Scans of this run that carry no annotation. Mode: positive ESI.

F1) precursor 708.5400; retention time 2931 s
|ProductMz|INTENSITY|
|:---|:---|
|184.012|100|
|184.993|30|
|186.011|13|

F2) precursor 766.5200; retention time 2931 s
|ProductMz|INTENSITY|
|:---|:---|
|183.981|11|
|184.963|1|
|623.576|10|
|624.594|12|
|625.574|100|
|626.477|1|
|748.609|3|

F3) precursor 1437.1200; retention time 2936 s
|ProductMz|INTENSITY|
|:---|:---|
|687.709|2|
|703.782|3|
|704.718|11|
|705.663|78|
|719.883|3|
|730.618|4|
|732.649|95|
|733.643|16|
|734.684|4|
|746.628|11|
|747.727|2|
|790.709|2|
|835.606|2|
|888.560|2|
|915.683|100|
|916.661|10|
|917.743|7|
|1378.226|7|

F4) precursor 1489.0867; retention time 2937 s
|ProductMz|INTENSITY|
|:---|:---|
|706.659|8|
|707.719|13|
|708.760|5|
|732.645|100|
|733.664|8|
|734.701|3|
|746.671|15|
|755.704|2|
|756.700|7|
|757.728|10|
|758.664|99|
|772.698|15|
|782.738|8|
|783.673|17|
|784.654|10|
|915.743|5|
|941.785|5|
|1431.204|8|

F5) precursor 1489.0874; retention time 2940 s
|ProductMz|INTENSITY|
|:---|:---|
|706.614|72|
|707.599|65|
|720.670|12|
|721.723|9|
|732.611|18|
|733.720|18|
|754.607|10|
|755.670|23|
|756.614|34|
|757.607|27|
|782.633|90|
|783.628|100|
|784.689|7|
|796.665|10|
|797.653|13|
|965.802|7|
|966.815|11|
|1430.161|12|

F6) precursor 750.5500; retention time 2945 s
|ProductMz|INTENSITY|
|:---|:---|
|184.005|100|
|184.961|21|
|186.003|8|
|390.349|1|
|392.409|1|
|493.454|1|
|494.412|2|
|496.445|1|
|497.366|3|
|498.374|2|
|565.413|1|
|567.549|3|
|609.678|2|
|691.627|4|
|706.470|1|
|731.727|4|
|732.607|49|

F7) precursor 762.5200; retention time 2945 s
|ProductMz|INTENSITY|
|:---|:---|
|183.983|100|
|185.099|7|
|186.038|4|
|355.168|9|
|357.150|8|
|371.018|10|
|372.294|4|
|373.133|7|
|447.167|5|
|476.446|6|
|478.422|5|
|479.435|6|
|577.568|59|
|579.537|4|
|621.630|9|
|664.625|4|
|703.556|12|
|744.606|45|

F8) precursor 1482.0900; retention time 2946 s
|ProductMz|INTENSITY|
|:---|:---|
|731.560|3|
|732.623|28|
|733.676|46|
|734.614|38|
|746.707|8|
|747.699|9|
|748.632|82|
|749.611|100|
|750.581|98|
|751.386|5|
|762.637|8|
|763.571|13|
|764.605|6|
|835.690|5|
|916.891|5|
|933.900|4|
|1422.349|8|
|1423.249|21|

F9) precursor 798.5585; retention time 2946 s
|ProductMz|INTENSITY|
|:---|:---|
|184.018|93|
|198.095|2|
|478.396|7|
|496.422|4|
|542.413|4|
|580.738|1|
|581.723|2|
|599.630|2|
|604.561|2|
|613.639|5|
|615.580|3|
|627.615|10|
|657.670|3|
|698.614|2|
|738.645|5|
|739.636|11|
|780.621|100|
|781.559|3|

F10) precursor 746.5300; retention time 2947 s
|ProductMz|INTENSITY|
|:---|:---|
|184.039|100|
|184.821|6|
|198.070|71|
|362.267|58|
|364.280|43|
|383.406|20|
|385.307|8|
|476.423|3|
|478.547|4|
|496.448|5|
|549.587|3|
|563.673|4|
|605.660|7|
|621.796|3|
|622.571|67|
|687.633|17|
|728.603|26|
|729.620|3|

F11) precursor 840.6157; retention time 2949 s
|ProductMz|INTENSITY|
|:---|:---|
|184.073|2|
|627.754|3|
|653.815|2|
|654.734|3|
|655.675|100|
|656.848|3|
|699.706|12|
|780.755|2|
|781.702|3|
|782.662|84|
|783.695|2|
|805.368|1|
|822.780|3|

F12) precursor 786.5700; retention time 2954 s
|ProductMz|INTENSITY|
|:---|:---|
|120.966|3|
|124.999|4|
|127.004|1|
|164.007|5|
|184.072|100|
|185.076|36|
|186.077|35|
|187.080|7|
|623.500|4|
|645.482|15|
|743.457|2|

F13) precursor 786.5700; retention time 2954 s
|ProductMz|INTENSITY|
|:---|:---|
|183.997|100|
|184.987|42|
|185.981|41|
|187.042|9|
|188.088|1|
|478.340|1|
|497.398|1|
|499.541|2|
|527.452|1|
|530.370|1|
|645.532|70|
|646.599|2|
|663.585|7|
|726.650|2|
|727.539|13|
|743.510|82|
|744.502|1|
|768.643|2|

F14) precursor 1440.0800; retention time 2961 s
|ProductMz|INTENSITY|
|:---|:---|
|706.646|56|
|707.606|82|
|708.601|44|
|720.634|6|
|721.632|13|
|722.688|5|
|732.613|55|
|733.600|100|
|734.587|68|
|735.626|6|
|746.635|6|
|747.595|14|
|748.597|11|
|890.687|5|
|916.703|12|
|917.709|15|
|918.698|6|
|1381.140|9|

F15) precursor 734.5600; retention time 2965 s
|ProductMz|INTENSITY|
|:---|:---|
|184.072|100|
|185.060|26|
|186.069|11|

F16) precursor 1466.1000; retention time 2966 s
|ProductMz|INTENSITY|
|:---|:---|
|732.654|62|
|733.655|100|
|734.659|56|
|746.650|8|
|747.665|14|
|748.680|9|
|818.044|1|
|818.856|1|
|915.759|3|
|916.806|6|
|917.707|4|
|1406.337|1|
|1407.289|5|

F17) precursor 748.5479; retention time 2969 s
|ProductMz|INTENSITY|
|:---|:---|
|184.039|100|
|290.270|1|
|361.272|21|
|362.186|1|
|388.271|87|
|389.144|3|
|478.348|1|
|484.403|1|
|492.431|2|
|496.404|4|
|564.649|2|
|565.581|3|
|607.576|4|
|688.561|8|
|689.568|8|
|730.573|51|
|731.517|1|

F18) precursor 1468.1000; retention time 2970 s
|ProductMz|INTENSITY|
|:---|:---|
|98.984|4|
|104.107|1|
|124.999|10|
|184.072|100|
|185.076|21|
|186.077|11|
|187.079|1|
|198.088|1|
|1157.427|1|
|1297.287|1|

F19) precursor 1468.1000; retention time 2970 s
|ProductMz|INTENSITY|
|:---|:---|
|732.640|26|
|733.645|78|
|734.640|100|
|735.667|75|
|736.640|26|
|746.751|4|
|747.661|9|
|748.668|12|
|749.745|14|
|750.744|4|
|819.967|1|
|915.844|2|
|916.955|1|
|917.797|5|
|918.713|6|
|919.749|2|
|1408.263|2|
|1409.257|6|

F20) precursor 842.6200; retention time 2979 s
|ProductMz|INTENSITY|
|:---|:---|
|184.079|7|
|476.378|2|
|478.463|1|
|588.300|1|
|623.514|1|
|655.709|8|
|656.701|14|
|657.696|100|
|659.780|1|
|683.573|1|
|701.681|2|
|744.684|1|
|782.734|7|
|783.664|11|
|784.695|56|
|785.489|1|
|824.673|8|
|825.671|2|

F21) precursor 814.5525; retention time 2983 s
|ProductMz|INTENSITY|
|:---|:---|
|184.025|19|
|476.373|1|
|478.373|3|
|496.464|2|
|627.560|2|
|628.867|5|
|629.626|100|
|630.571|2|
|631.568|1|
|672.605|7|
|673.592|5|
|754.592|5|
|755.587|4|
|770.575|8|
|771.540|4|
|778.544|1|
|795.801|2|
|796.627|21|

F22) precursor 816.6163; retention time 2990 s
|ProductMz|INTENSITY|
|:---|:---|
|184.005|10|
|184.996|1|
|389.375|1|
|629.748|2|
|630.622|3|
|631.620|20|
|675.596|100|
|676.241|2|
|756.702|2|
|757.622|2|
|758.648|23|
|797.640|2|
|798.615|9|

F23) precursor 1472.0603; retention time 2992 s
|ProductMz|INTENSITY|
|:---|:---|
|690.440|59|
|704.542|17|
|706.292|27|
|714.698|50|
|732.672|100|
|734.876|28|
|740.650|51|
|746.567|20|
|754.588|31|
|755.768|19|
|758.701|31|
|766.653|30|
|780.749|18|
|781.772|20|
|782.807|23|
|1170.863|26|
|1412.721|31|
|1454.154|39|

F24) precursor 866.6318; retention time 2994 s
|ProductMz|INTENSITY|
|:---|:---|
|184.079|7|
|478.333|6|
|526.341|5|
|562.218|9|
|564.370|6|
|610.455|4|
|645.490|4|
|655.563|4|
|681.677|100|
|683.636|7|
|725.668|21|
|766.756|4|
|784.654|8|
|806.680|26|
|807.631|21|
|808.736|31|
|848.618|27|
|849.823|6|

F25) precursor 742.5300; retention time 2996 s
|ProductMz|INTENSITY|
|:---|:---|
|95.085|4|
|104.107|2|
|109.101|2|
|119.084|2|
|124.999|2|
|146.981|13|
|184.072|100|
|203.177|2|
|204.182|2|
|313.272|9|
|314.275|10|
|315.280|5|
|537.484|6|
|559.467|7|
|600.509|2|
|601.507|19|
|683.462|3|
|742.528|1|

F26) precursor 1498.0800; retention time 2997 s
|ProductMz|INTENSITY|
|:---|:---|
|732.696|49|
|740.560|28|
|746.702|15|
|748.617|35|
|749.671|40|
|750.712|23|
|758.766|22|
|764.625|13|
|765.697|21|
|766.662|100|
|782.691|28|
|947.765|14|
|949.567|13|
|975.737|13|
|1118.682|23|
|1223.493|15|
|1395.019|14|
|1439.182|21|

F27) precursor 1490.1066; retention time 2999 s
|ProductMz|INTENSITY|
|:---|:---|
|732.621|93|
|733.640|87|
|734.540|1|
|746.660|10|
|747.673|11|
|758.662|100|
|759.662|94|
|760.780|1|
|772.680|12|
|773.631|13|
|818.731|2|
|843.736|1|
|883.733|2|
|915.701|5|
|916.785|4|
|941.729|6|
|942.815|6|
|1432.259|9|

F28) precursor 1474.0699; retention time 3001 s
|ProductMz|INTENSITY|
|:---|:---|
|690.767|21|
|692.376|29|
|715.663|34|
|716.649|100|
|732.783|37|
|742.730|81|
|754.609|60|
|755.586|11|
|759.737|14|
|768.886|13|
|773.772|34|
|783.907|16|
|798.833|34|
|1191.051|10|
|1356.234|13|
|1415.401|34|
|1430.964|11|
|1474.064|11|

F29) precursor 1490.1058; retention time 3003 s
|ProductMz|INTENSITY|
|:---|:---|
|732.614|86|
|733.595|2|
|746.640|12|
|758.647|100|
|759.703|2|
|772.653|14|
|817.850|1|
|843.760|1|
|915.724|6|
|941.731|6|
|1431.225|6|

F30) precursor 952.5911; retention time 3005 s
|ProductMz|INTENSITY|
|:---|:---|
|353.076|100|
|385.278|16|
|599.763|15|
|610.642|13|
|650.666|22|
|718.494|12|
|763.783|25|
|775.623|13|
|794.712|20|
|810.727|40|
|824.027|13|
|824.717|15|
|852.534|15|
|879.800|18|
|893.980|18|
|896.635|22|
|934.722|92|
|935.665|12|

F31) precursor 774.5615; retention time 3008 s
|ProductMz|INTENSITY|
|:---|:---|
|184.032|100|
|386.296|2|
|387.313|8|
|388.297|20|
|389.174|2|
|478.409|2|
|496.434|3|
|518.392|2|
|590.596|3|
|591.587|4|
|633.630|4|
|650.662|1|
|660.531|1|
|674.571|1|
|714.569|14|
|715.612|12|
|756.642|84|
|757.485|3|

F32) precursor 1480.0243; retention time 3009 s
|ProductMz|INTENSITY|
|:---|:---|
|706.685|8|
|720.712|40|
|721.666|58|
|722.729|52|
|732.649|61|
|735.893|9|
|736.652|9|
|740.128|8|
|740.754|9|
|746.727|14|
|748.611|100|
|758.634|41|
|759.662|87|
|760.642|41|
|773.695|13|
|774.650|29|
|1421.216|15|
|1462.129|9|

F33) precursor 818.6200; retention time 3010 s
|ProductMz|INTENSITY|
|:---|:---|
|183.986|33|
|476.481|4|
|562.342|4|
|563.299|3|
|633.689|70|
|635.651|5|
|649.621|5|
|675.604|6|
|676.580|11|
|677.623|65|
|690.281|3|
|747.743|11|
|758.672|6|
|759.581|30|
|760.634|100|
|780.668|4|
|800.548|38|
|801.547|5|

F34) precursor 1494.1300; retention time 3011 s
|ProductMz|INTENSITY|
|:---|:---|
|732.651|23|
|733.662|59|
|734.641|87|
|735.642|71|
|736.635|29|
|747.746|13|
|748.660|16|
|749.747|10|
|758.656|24|
|759.660|70|
|760.676|100|
|761.641|69|
|762.662|32|
|773.726|7|
|774.664|17|
|775.765|10|
|944.799|7|
|1435.160|17|

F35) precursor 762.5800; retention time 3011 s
|ProductMz|INTENSITY|
|:---|:---|
|104.107|2|
|120.966|13|
|124.999|4|
|127.003|1|
|145.997|1|
|164.008|16|
|184.072|100|
|185.076|29|
|186.077|30|
|187.080|6|
|203.179|1|
|313.272|6|
|415.221|2|
|463.220|2|
|599.500|8|
|621.483|33|
|639.495|1|
|719.459|2|

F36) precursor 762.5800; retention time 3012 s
|ProductMz|INTENSITY|
|:---|:---|
|163.999|1|
|184.004|39|
|185.007|13|
|185.984|13|
|187.083|2|
|506.269|1|
|621.549|100|
|622.190|4|
|639.572|8|
|719.516|100|
|720.151|3|
|744.679|2|

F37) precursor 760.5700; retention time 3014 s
|ProductMz|INTENSITY|
|:---|:---|
|184.057|100|
|185.036|33|
|186.081|11|
|742.760|2|

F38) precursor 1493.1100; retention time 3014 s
|ProductMz|INTENSITY|
|:---|:---|
|732.652|36|
|733.651|91|
|734.656|91|
|735.646|39|
|746.701|6|
|747.631|14|
|748.601|11|
|758.657|41|
|759.670|91|
|760.641|100|
|761.636|37|
|772.638|5|
|773.644|13|
|774.712|11|
|775.745|5|
|917.740|5|
|943.796|5|
|1434.255|15|

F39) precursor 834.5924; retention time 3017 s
|ProductMz|INTENSITY|
|:---|:---|
|184.014|100|
|185.076|6|
|207.017|2|
|208.006|2|
|355.115|3|
|356.169|2|
|357.134|2|
|389.295|3|
|446.299|7|
|627.620|3|
|649.603|32|
|650.672|2|
|747.619|4|
|773.500|7|
|774.585|19|
|775.644|5|
|815.826|3|
|816.661|17|

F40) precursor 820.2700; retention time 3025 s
|ProductMz|INTENSITY|
|:---|:---|
|184.044|100|
|281.008|27|
|283.052|23|
|355.089|17|
|371.071|17|
|429.100|24|
|430.113|21|
|431.056|18|
|503.250|20|
|504.099|22|
|505.135|60|
|635.655|16|
|637.391|21|
|678.717|15|
|743.149|57|
|757.385|22|
|761.555|70|
|802.724|29|

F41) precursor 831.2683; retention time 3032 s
|ProductMz|INTENSITY|
|:---|:---|
|91.054|4|
|93.070|4|
|95.085|6|
|105.069|3|
|109.101|3|
|119.085|4|
|121.101|4|
|124.999|5|
|133.101|3|
|135.116|2|
|146.981|100|
|184.072|67|
|221.068|7|
|339.288|7|
|489.235|6|
|625.516|6|
|647.497|27|
|648.500|13|

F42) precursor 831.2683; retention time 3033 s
|ProductMz|INTENSITY|
|:---|:---|
|183.956|2|
|478.429|1|
|647.580|17|
|648.552|9|
|770.719|3|
|771.556|100|
|772.528|48|
|773.419|2|
|812.706|3|
|813.727|2|

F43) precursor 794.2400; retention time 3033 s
|ProductMz|INTENSITY|
|:---|:---|
|104.107|1|
|108.866|1|
|124.095|1|
|124.999|4|
|154.898|1|
|155.963|1|
|184.072|100|
|185.076|14|
|186.076|4|
|428.746|1|
|611.465|2|
|625.500|1|
|652.538|1|
|773.529|1|

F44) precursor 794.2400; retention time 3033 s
|ProductMz|INTENSITY|
|:---|:---|
|183.981|20|
|283.116|7|
|357.125|8|
|431.202|8|
|432.146|6|
|433.093|6|
|447.122|6|
|505.153|19|
|506.114|14|
|507.128|18|
|625.651|29|
|650.642|9|
|651.688|12|
|652.545|100|
|653.593|84|
|735.536|6|
|745.177|50|
|759.164|30|

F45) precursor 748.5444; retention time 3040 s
|ProductMz|INTENSITY|
|:---|:---|
|184.052|100|
|185.031|5|
|359.349|2|
|361.322|7|
|362.268|3|
|364.271|19|
|385.371|8|
|388.305|27|
|390.291|6|
|496.440|3|
|565.573|2|
|589.538|2|
|607.579|12|
|687.484|1|
|688.594|5|
|689.615|5|
|729.761|3|
|730.636|41|

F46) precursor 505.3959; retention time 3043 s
|ProductMz|INTENSITY|
|:---|:---|
|184.151|12|
|281.132|11|
|282.174|7|
|283.135|19|
|335.359|7|
|351.402|6|
|417.224|14|
|428.426|6|
|446.419|7|
|447.483|16|
|459.456|7|
|460.404|29|
|461.455|10|
|469.528|12|
|487.455|100|
|488.453|25|
|489.109|11|
|496.950|18|

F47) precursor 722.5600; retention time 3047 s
|ProductMz|INTENSITY|
|:---|:---|
|98.984|1|
|124.999|6|
|146.981|6|
|184.072|100|
|185.076|26|
|186.077|10|

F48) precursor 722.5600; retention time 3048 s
|ProductMz|INTENSITY|
|:---|:---|
|184.049|100|
|185.017|28|
|186.027|13|
|359.370|1|
|362.268|11|
|364.274|4|
|576.663|1|
|597.608|3|
|598.568|32|
|704.574|3|
|705.620|2|

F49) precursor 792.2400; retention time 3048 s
|ProductMz|INTENSITY|
|:---|:---|
|184.038|100|
|185.028|16|
|186.017|2|
|480.476|2|
|481.569|1|
|550.398|4|
|551.357|8|
|552.399|2|
|605.607|2|
|606.628|15|
|607.710|3|
|649.641|5|
|650.617|67|
|651.607|91|
|652.440|2|
|748.581|3|
|773.612|10|
|774.656|5|

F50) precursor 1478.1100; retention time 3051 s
|ProductMz|INTENSITY|
|:---|:---|
|720.649|91|
|721.584|2|
|734.641|14|
|746.738|2|
|758.648|100|
|759.542|2|
|772.687|14|
|805.765|1|
|882.708|1|
|903.802|5|
|941.784|6|
|1419.205|5|

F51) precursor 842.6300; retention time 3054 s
|ProductMz|INTENSITY|
|:---|:---|
|184.061|10|
|306.009|4|
|502.445|3|
|562.450|1|
|586.352|3|
|636.650|3|
|655.660|11|
|656.728|17|
|657.698|100|
|658.681|3|
|659.652|3|
|701.653|27|
|782.702|5|
|783.657|10|
|784.710|36|
|806.624|2|
|823.858|4|
|824.723|10|

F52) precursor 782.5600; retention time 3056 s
|ProductMz|INTENSITY|
|:---|:---|
|184.074|100|
|496.394|1|
|526.409|2|
|598.595|5|
|599.546|2|
|641.625|2|
|721.683|4|
|722.585|34|
|723.580|15|
|764.699|1|

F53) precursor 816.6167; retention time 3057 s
|ProductMz|INTENSITY|
|:---|:---|
|183.980|6|
|268.199|1|
|631.037|4|
|631.638|32|
|675.595|48|
|676.365|2|
|756.733|2|
|757.611|2|
|758.695|100|
|759.449|2|
|760.120|1|
|798.596|6|
|799.631|1|

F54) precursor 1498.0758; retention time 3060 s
|ProductMz|INTENSITY|
|:---|:---|
|691.788|52|
|706.643|64|
|707.743|45|
|709.605|53|
|754.661|35|
|765.680|44|
|779.556|39|
|790.778|41|
|791.717|42|
|792.807|70|
|793.916|62|
|808.674|57|
|809.702|100|
|883.610|47|
|1064.003|48|
|1135.368|46|
|1440.117|75|
|1481.228|58|

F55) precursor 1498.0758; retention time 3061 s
|ProductMz|INTENSITY|
|:---|:---|
|649.377|16|
|690.621|33|
|706.689|40|
|707.636|74|
|732.856|15|
|740.676|16|
|778.783|16|
|790.687|41|
|791.709|100|
|792.716|43|
|805.752|23|
|808.737|38|
|880.693|16|
|990.870|18|
|996.644|15|
|1119.552|22|
|1241.949|26|
|1439.309|26|

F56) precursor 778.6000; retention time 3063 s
|ProductMz|INTENSITY|
|:---|:---|
|183.996|17|
|392.299|2|
|420.498|2|
|478.464|2|
|575.753|2|
|593.606|4|
|595.555|2|
|637.595|100|
|638.863|3|
|649.932|2|
|679.610|4|
|715.771|3|
|719.545|11|
|720.624|26|
|734.638|1|
|735.563|8|
|760.593|14|
|761.660|2|

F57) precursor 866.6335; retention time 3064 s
|ProductMz|INTENSITY|
|:---|:---|
|184.128|4|
|268.118|4|
|502.435|6|
|504.465|2|
|584.393|5|
|610.433|3|
|681.684|100|
|725.656|5|
|781.766|10|
|782.732|3|
|784.572|4|
|806.772|14|
|807.652|6|
|808.687|6|
|821.618|3|
|834.819|4|
|848.706|19|
|849.642|3|

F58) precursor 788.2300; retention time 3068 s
|ProductMz|INTENSITY|
|:---|:---|
|184.016|64|
|184.967|21|
|185.982|16|
|187.062|2|
|355.031|5|
|371.084|6|
|429.148|2|
|445.119|4|
|603.592|22|
|646.554|3|
|647.552|100|
|665.647|8|
|728.552|3|
|729.596|3|
|744.619|7|
|745.561|94|
|769.808|2|
|770.671|4|

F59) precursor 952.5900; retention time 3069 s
|ProductMz|INTENSITY|
|:---|:---|
|266.953|5|
|281.089|10|
|330.026|5|
|341.027|26|
|355.105|48|
|371.123|11|
|429.142|100|
|445.100|22|
|463.193|6|
|568.505|5|
|712.663|10|
|787.712|6|
|806.727|18|
|889.328|37|
|891.461|5|
|893.649|7|
|897.411|9|
|934.792|11|

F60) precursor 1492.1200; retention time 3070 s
|ProductMz|INTENSITY|
|:---|:---|
|706.674|5|
|707.716|7|
|732.622|58|
|733.658|100|
|734.677|57|
|746.674|6|
|747.689|13|
|748.764|11|
|758.687|63|
|759.682|98|
|760.689|62|
|772.783|9|
|773.722|14|
|774.751|9|
|785.694|8|
|786.775|5|
|942.849|6|
|1433.199|10|

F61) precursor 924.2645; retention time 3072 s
|ProductMz|INTENSITY|
|:---|:---|
|281.041|4|
|341.133|12|
|355.056|31|
|371.138|17|
|429.121|62|
|525.338|4|
|526.561|6|
|576.935|4|
|593.260|4|
|609.279|7|
|632.525|5|
|656.398|5|
|681.667|6|
|887.118|5|
|888.404|29|
|889.347|100|
|906.423|8|
|907.074|5|

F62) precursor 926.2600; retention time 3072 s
|ProductMz|INTENSITY|
|:---|:---|
|267.933|6|
|281.149|5|
|282.094|8|
|325.237|7|
|355.225|10|
|356.178|8|
|371.025|13|
|373.060|6|
|429.130|37|
|430.185|8|
|431.152|25|
|447.353|9|
|631.713|5|
|653.111|13|
|693.628|6|
|875.320|5|
|889.823|14|
|891.331|100|

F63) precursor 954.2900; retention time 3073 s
|ProductMz|INTENSITY|
|:---|:---|
|267.102|17|
|281.115|18|
|341.067|19|
|342.106|20|
|355.171|100|
|356.112|33|
|357.175|53|
|371.211|53|
|373.148|26|
|429.207|60|
|430.136|71|
|431.175|61|
|504.945|19|
|520.251|18|
|521.180|20|
|891.172|89|
|896.050|16|
|937.394|22|

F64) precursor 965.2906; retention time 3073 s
|ProductMz|INTENSITY|
|:---|:---|
|339.060|48|
|341.254|42|
|358.268|100|
|383.169|57|
|661.512|42|
|708.701|32|
|758.744|47|
|782.556|38|
|798.196|31|
|866.847|55|
|876.666|39|
|906.621|61|
|919.494|36|
|920.115|34|
|932.986|41|
|933.902|57|
|947.074|38|
|947.922|88|

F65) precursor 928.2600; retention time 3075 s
|ProductMz|INTENSITY|
|:---|:---|
|353.996|6|
|357.144|12|
|357.891|6|
|372.236|5|
|374.006|6|
|429.217|11|
|430.292|11|
|431.167|9|
|432.094|19|
|433.185|7|
|447.186|9|
|583.506|8|
|586.712|6|
|655.238|5|
|788.830|6|
|853.681|7|
|892.260|25|
|893.345|100|

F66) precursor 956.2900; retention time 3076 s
|ProductMz|INTENSITY|
|:---|:---|
|266.925|25|
|269.022|21|
|281.077|20|
|281.980|22|
|343.012|26|
|355.095|67|
|356.241|25|
|357.099|59|
|372.073|20|
|429.294|35|
|430.270|21|
|431.180|58|
|432.165|38|
|433.150|23|
|449.249|22|
|507.163|34|
|758.612|17|
|893.294|100|

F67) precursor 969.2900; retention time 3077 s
|ProductMz|INTENSITY|
|:---|:---|
|331.147|27|
|363.192|18|
|375.337|27|
|376.192|35|
|407.238|16|
|522.419|25|
|604.592|21|
|713.470|37|
|770.330|15|
|780.627|23|
|786.750|53|
|845.884|57|
|871.654|43|
|909.750|100|
|910.494|19|
|935.156|42|
|950.932|71|
|951.782|27|

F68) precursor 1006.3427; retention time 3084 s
|ProductMz|INTENSITY|
|:---|:---|
|386.095|19|
|423.422|20|
|456.433|22|
|556.326|19|
|623.460|28|
|765.938|20|
|851.797|22|
|889.601|23|
|902.301|18|
|908.096|22|
|932.539|21|
|946.486|70|
|948.096|59|
|973.931|26|
|977.166|27|
|987.781|23|
|988.966|100|
|989.900|24|

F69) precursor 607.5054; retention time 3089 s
|ProductMz|INTENSITY|
|:---|:---|
|135.141|2|
|171.111|2|
|195.173|3|
|199.145|3|
|201.120|3|
|227.220|3|
|261.276|3|
|265.308|3|
|267.318|4|
|277.301|3|
|279.276|100|
|280.090|3|
|291.289|3|
|309.347|4|
|495.411|4|
|551.375|31|
|589.663|14|
|590.656|2|

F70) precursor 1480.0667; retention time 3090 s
|ProductMz|INTENSITY|
|:---|:---|
|720.819|32|
|721.656|76|
|722.747|78|
|723.770|38|
|732.799|14|
|733.749|25|
|734.684|21|
|735.842|16|
|736.630|13|
|748.823|19|
|749.702|27|
|758.725|32|
|759.722|100|
|760.659|86|
|761.731|45|
|774.779|24|
|791.508|15|
|1422.413|37|

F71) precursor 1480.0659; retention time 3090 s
|ProductMz|INTENSITY|
|:---|:---|
|720.643|45|
|721.641|66|
|722.600|46|
|732.687|8|
|733.767|7|
|734.665|10|
|735.671|9|
|736.791|5|
|747.682|9|
|748.739|9|
|758.648|43|
|759.615|100|
|760.685|58|
|772.725|10|
|773.748|14|
|774.733|7|
|942.845|6|
|1421.276|8|

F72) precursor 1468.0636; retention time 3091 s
|ProductMz|INTENSITY|
|:---|:---|
|124.999|6|
|150.884|5|
|159.153|4|
|184.072|100|
|185.076|12|
|234.133|4|
|301.291|5|
|323.883|5|
|378.920|5|
|546.262|5|
|602.559|5|
|677.713|5|
|706.640|5|
|771.591|4|
|893.367|5|
|1155.399|5|
|1298.551|12|
|1425.596|5|

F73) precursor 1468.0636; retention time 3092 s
|ProductMz|INTENSITY|
|:---|:---|
|720.581|95|
|721.751|86|
|722.689|61|
|732.704|39|
|733.835|23|
|734.722|54|
|735.738|97|
|736.766|49|
|746.672|50|
|747.731|52|
|748.784|100|
|760.745|44|
|761.649|28|
|762.737|31|
|892.798|26|
|917.817|21|
|1340.060|20|
|1409.320|52|

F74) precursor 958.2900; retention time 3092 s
|ProductMz|INTENSITY|
|:---|:---|
|281.045|22|
|345.002|24|
|359.165|23|
|375.372|27|
|430.143|44|
|431.214|51|
|432.405|35|
|433.253|60|
|449.137|25|
|507.146|20|
|610.652|21|
|627.302|29|
|800.100|20|
|854.527|30|
|894.899|20|
|895.532|100|
|932.915|41|
|940.610|80|

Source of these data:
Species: Mus musculus
Instrument: LTQ Orbitrap Velos
Preparation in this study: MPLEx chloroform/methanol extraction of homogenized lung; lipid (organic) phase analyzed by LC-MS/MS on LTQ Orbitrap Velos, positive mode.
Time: 4 days
Method: lipidomics LC-MS/MS positive mode, LTQ Orbitrap Velos
Material: lung
Study: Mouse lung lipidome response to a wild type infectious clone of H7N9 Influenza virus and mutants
